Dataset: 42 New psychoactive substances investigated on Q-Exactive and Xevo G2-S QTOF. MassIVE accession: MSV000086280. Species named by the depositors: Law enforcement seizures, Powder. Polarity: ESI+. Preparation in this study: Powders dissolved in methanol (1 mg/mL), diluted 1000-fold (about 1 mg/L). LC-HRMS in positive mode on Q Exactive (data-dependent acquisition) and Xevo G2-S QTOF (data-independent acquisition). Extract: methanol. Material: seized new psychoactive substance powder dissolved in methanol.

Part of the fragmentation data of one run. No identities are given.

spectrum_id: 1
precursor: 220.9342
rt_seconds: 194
MZ,I(rel)
80.111,6
84.961,8
86.000,6
87.045,100
90.978,53
101.061,10
111.970,9
127.956,6
141.858,7
149.025,12
194.931,7
212.922,7
$$$$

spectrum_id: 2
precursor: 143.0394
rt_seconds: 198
MZ,I(rel)
59.062,7
62.931,14
70.014,5
79.019,27
84.961,7
88.025,22
103.957,7
120.025,6
121.968,100
$$$$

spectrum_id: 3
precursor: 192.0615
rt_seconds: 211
MZ,I(rel)
59.050,14
82.015,5
86.994,6
100.025,12
105.004,7
110.010,11
118.035,5
128.019,100
129.022,16
130.017,10
146.030,23
151.035,5
$$$$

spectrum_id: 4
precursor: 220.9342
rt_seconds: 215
MZ,I(rel)
51.008,6
87.046,100
90.977,68
111.970,13
139.965,13
157.976,11
$$$$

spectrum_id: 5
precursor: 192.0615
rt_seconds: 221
MZ,I(rel)
59.050,14
82.014,5
86.994,7
100.025,15
105.004,6
110.010,12
118.035,6
128.019,100
129.022,16
130.018,12
146.030,22
151.036,6
$$$$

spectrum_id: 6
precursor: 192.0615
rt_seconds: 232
MZ,I(rel)
59.050,12
82.015,6
86.994,7
100.025,16
105.004,8
110.009,12
118.035,5
128.019,100
129.021,17
130.019,12
146.030,22
151.036,5
$$$$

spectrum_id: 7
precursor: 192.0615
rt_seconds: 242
MZ,I(rel)
59.050,13
82.014,5
86.994,7
100.025,16
105.004,7
110.009,13
118.035,5
128.019,100
129.022,16
130.017,12
146.030,21
151.035,5
$$$$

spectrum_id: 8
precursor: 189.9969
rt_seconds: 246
MZ,I(rel)
82.015,5
86.994,5
100.025,12
105.004,5
110.010,12
124.961,4
128.019,100
146.032,19
149.023,9
151.035,6
164.983,11
166.981,21
$$$$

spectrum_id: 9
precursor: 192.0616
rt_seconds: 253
MZ,I(rel)
59.050,13
82.014,6
86.994,7
100.025,16
105.004,7
110.009,12
128.019,100
129.022,16
130.017,11
146.030,21
147.033,4
151.036,7
$$$$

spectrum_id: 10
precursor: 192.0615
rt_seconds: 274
MZ,I(rel)
59.050,12
82.014,5
86.994,7
100.025,16
105.004,8
110.009,13
118.035,5
128.019,100
129.020,17
130.017,13
146.030,22
151.035,6
$$$$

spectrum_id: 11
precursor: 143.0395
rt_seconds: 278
MZ,I(rel)
59.061,4
62.930,13
79.019,15
88.024,12
103.957,7
120.024,4
121.966,100
$$$$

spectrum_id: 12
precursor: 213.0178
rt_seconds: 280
MZ,I(rel)
84.960,100
88.076,45
88.953,90
95.087,5
102.972,17
106.965,22
107.087,5
125.988,15
129.981,8
143.997,40
147.992,24
195.124,4
195.141,4
$$$$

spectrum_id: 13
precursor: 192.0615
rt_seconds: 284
MZ,I(rel)
59.050,11
82.014,5
86.994,7
100.025,16
105.004,8
110.009,12
118.035,4
128.019,100
129.020,16
130.017,12
146.030,23
151.035,6
$$$$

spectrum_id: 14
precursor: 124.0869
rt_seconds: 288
MZ,I(rel)
56.966,3
79.019,19
81.071,3
83.062,3
84.961,9
88.025,14
106.067,10
122.097,71
124.089,100
$$$$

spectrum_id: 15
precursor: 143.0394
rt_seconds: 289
MZ,I(rel)
59.061,5
62.930,15
79.019,18
88.025,15
103.957,8
120.024,4
121.966,100
$$$$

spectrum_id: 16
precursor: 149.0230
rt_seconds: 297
MZ,I(rel)
59.050,5
64.928,21
73.066,7
82.015,5
86.993,8
87.045,4
89.060,35
100.025,15
105.004,10
105.955,5
110.011,4
118.036,6
123.965,100
124.969,6
128.019,44
146.032,10
146.982,6
149.025,21
$$$$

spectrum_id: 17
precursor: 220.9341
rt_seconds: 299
MZ,I(rel)
84.961,11
87.046,100
90.978,54
99.045,9
111.970,28
139.147,7
139.965,9
157.975,22
$$$$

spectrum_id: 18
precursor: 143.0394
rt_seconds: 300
MZ,I(rel)
59.061,4
62.930,12
79.019,17
88.024,15
103.957,7
121.966,100
$$$$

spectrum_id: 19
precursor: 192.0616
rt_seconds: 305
MZ,I(rel)
59.050,11
82.015,6
86.994,6
100.025,15
105.005,7
110.010,13
118.035,5
128.019,100
129.022,18
130.018,12
146.030,23
151.036,7
$$$$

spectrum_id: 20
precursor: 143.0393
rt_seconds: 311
MZ,I(rel)
59.061,5
62.930,14
70.013,5
79.019,26
88.024,21
103.957,7
121.966,100
$$$$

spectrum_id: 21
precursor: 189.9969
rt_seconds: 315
MZ,I(rel)
82.015,6
86.994,6
100.025,13
105.004,7
110.009,14
118.035,4
128.019,100
146.030,21
149.023,7
151.035,7
164.983,11
166.981,14
$$$$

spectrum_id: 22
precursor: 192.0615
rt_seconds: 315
MZ,I(rel)
59.050,11
82.014,6
86.994,7
100.025,14
105.005,6
110.009,13
128.019,100
129.022,16
130.018,12
146.030,21
151.036,7
$$$$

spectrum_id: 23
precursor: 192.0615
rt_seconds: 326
MZ,I(rel)
59.050,13
82.014,5
86.994,6
100.025,16
105.004,8
110.009,12
118.035,5
128.019,100
129.022,15
130.017,12
146.030,24
147.033,4
151.036,7
$$$$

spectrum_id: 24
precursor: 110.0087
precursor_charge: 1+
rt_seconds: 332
MZ,I(rel)
67.055,20
69.046,21
87.005,12
108.083,100
$$$$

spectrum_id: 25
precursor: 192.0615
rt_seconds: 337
MZ,I(rel)
59.050,10
82.014,5
86.994,7
100.025,16
105.004,7
110.009,12
118.035,6
128.019,100
129.022,15
130.018,11
146.030,24
147.031,4
151.036,6
$$$$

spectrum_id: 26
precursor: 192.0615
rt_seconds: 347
MZ,I(rel)
59.050,11
82.015,5
86.994,7
100.025,15
105.005,7
110.009,11
118.035,5
128.019,100
129.022,14
130.017,11
146.030,22
151.036,7
$$$$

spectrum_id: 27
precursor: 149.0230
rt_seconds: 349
MZ,I(rel)
64.928,22
73.066,4
82.015,4
86.994,6
87.046,5
89.060,24
100.025,15
105.005,9
105.955,7
110.010,5
118.036,4
123.964,100
124.969,6
128.019,40
146.030,9
146.982,5
149.023,14
$$$$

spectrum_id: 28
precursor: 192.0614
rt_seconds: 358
MZ,I(rel)
59.050,10
82.015,4
86.994,7
100.025,16
105.005,8
110.010,12
118.035,5
128.019,100
129.022,16
130.019,11
146.030,23
147.033,5
151.035,7
$$$$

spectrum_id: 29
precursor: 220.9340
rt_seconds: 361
MZ,I(rel)
55.969,5
74.109,7
83.076,6
84.961,11
87.045,100
88.918,7
90.978,37
129.953,7
139.964,9
157.976,12
$$$$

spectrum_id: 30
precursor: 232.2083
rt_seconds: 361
MZ,I(rel)
117.070,5
131.086,10
145.065,5
159.117,15
170.096,4
185.120,31
186.128,24
187.112,28
187.131,4
188.115,4
214.159,100
215.162,19
$$$$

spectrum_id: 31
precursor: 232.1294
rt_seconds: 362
MZ,I(rel)
86.097,5
117.070,5
131.086,8
145.065,4
159.117,15
185.120,32
186.128,22
187.112,32
188.115,5
214.159,100
215.162,17
$$$$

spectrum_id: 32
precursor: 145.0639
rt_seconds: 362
MZ,I(rel)
62.930,17
64.928,6
103.956,7
121.966,100
123.965,41
$$$$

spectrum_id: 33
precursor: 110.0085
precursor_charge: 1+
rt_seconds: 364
MZ,I(rel)
67.055,32
69.046,26
70.066,21
108.082,100
$$$$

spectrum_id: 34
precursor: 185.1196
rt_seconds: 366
MZ,I(rel)
84.960,69
102.971,10
113.965,9
117.070,18
121.968,6
125.987,7
131.086,96
143.997,11
156.083,4
157.091,6
158.097,11
159.117,69
170.096,47
171.104,7
185.120,100
$$$$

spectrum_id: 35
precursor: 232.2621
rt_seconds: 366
MZ,I(rel)
131.086,8
159.117,9
170.096,4
185.120,31
186.127,25
187.112,20
214.159,100
215.162,19
$$$$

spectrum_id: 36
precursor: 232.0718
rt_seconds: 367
MZ,I(rel)
131.086,10
159.117,9
170.096,5
185.120,35
186.128,27
187.112,19
214.159,100
215.162,22
$$$$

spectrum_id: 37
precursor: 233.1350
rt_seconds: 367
MZ,I(rel)
131.086,9
159.117,9
170.096,5
185.120,35
186.128,28
187.112,19
187.130,5
214.159,100
215.162,21
$$$$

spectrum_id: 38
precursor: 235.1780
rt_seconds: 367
MZ,I(rel)
132.089,7
160.120,7
171.099,4
185.120,7
186.123,33
187.131,24
188.115,19
215.162,100
216.166,20
233.173,51
$$$$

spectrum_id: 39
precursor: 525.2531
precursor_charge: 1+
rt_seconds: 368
MZ,I(rel)
84.082,6
145.065,9
145.101,17
186.128,15
187.114,8
212.147,11
230.154,24
253.029,6
267.044,5
269.062,5
276.082,4
277.054,4
292.076,11
294.092,45
295.094,7
296.092,12
310.053,4
310.086,100
311.089,18
312.106,46
313.105,11
314.100,17
320.082,4
333.102,5
335.120,4
525.254,46
$$$$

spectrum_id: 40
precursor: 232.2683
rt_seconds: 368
MZ,I(rel)
131.086,10
159.117,10
170.096,5
185.120,31
186.128,25
187.112,21
214.159,100
215.162,20
$$$$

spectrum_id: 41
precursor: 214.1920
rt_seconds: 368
MZ,I(rel)
158.098,5
170.099,12
185.120,100
186.128,82
187.133,10
$$$$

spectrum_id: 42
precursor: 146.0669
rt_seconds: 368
MZ,I(rel)
62.930,17
64.928,13
103.957,7
105.955,4
115.056,4
121.966,100
123.965,68
146.070,7
$$$$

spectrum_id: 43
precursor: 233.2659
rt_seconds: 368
MZ,I(rel)
131.086,8
159.117,9
170.096,7
185.120,34
186.128,24
187.112,20
188.115,4
214.159,100
215.163,21
$$$$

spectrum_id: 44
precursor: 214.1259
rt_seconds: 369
MZ,I(rel)
158.098,13
170.099,12
185.120,100
186.128,83
187.134,13
$$$$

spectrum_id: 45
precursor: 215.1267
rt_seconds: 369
MZ,I(rel)
158.098,9
170.086,4
170.099,19
185.120,100
186.128,88
187.134,17
215.131,6
$$$$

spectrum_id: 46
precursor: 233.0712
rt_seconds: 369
MZ,I(rel)
131.086,10
159.117,9
170.096,6
185.120,33
186.127,25
187.112,21
214.159,100
215.162,21
$$$$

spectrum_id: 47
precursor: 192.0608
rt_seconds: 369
MZ,I(rel)
59.050,9
82.014,6
86.994,8
100.025,16
105.005,8
110.010,12
118.035,5
128.019,100
129.022,16
130.019,13
146.030,23
151.035,6
$$$$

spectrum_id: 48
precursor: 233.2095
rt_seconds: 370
MZ,I(rel)
131.086,8
158.099,4
159.117,9
170.099,7
185.120,34
186.128,27
187.112,21
214.159,100
215.162,20
$$$$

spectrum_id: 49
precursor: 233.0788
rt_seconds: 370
MZ,I(rel)
131.086,10
159.117,8
170.099,8
185.120,35
186.128,30
187.114,20
214.159,100
215.163,23
$$$$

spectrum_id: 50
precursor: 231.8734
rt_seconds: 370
MZ,I(rel)
131.086,8
159.117,9
170.099,5
185.120,32
186.128,27
187.114,19
214.159,100
215.162,16
$$$$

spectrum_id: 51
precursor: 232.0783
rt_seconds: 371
MZ,I(rel)
131.086,10
159.117,9
185.120,28
186.127,27
187.114,21
214.159,100
215.162,21
$$$$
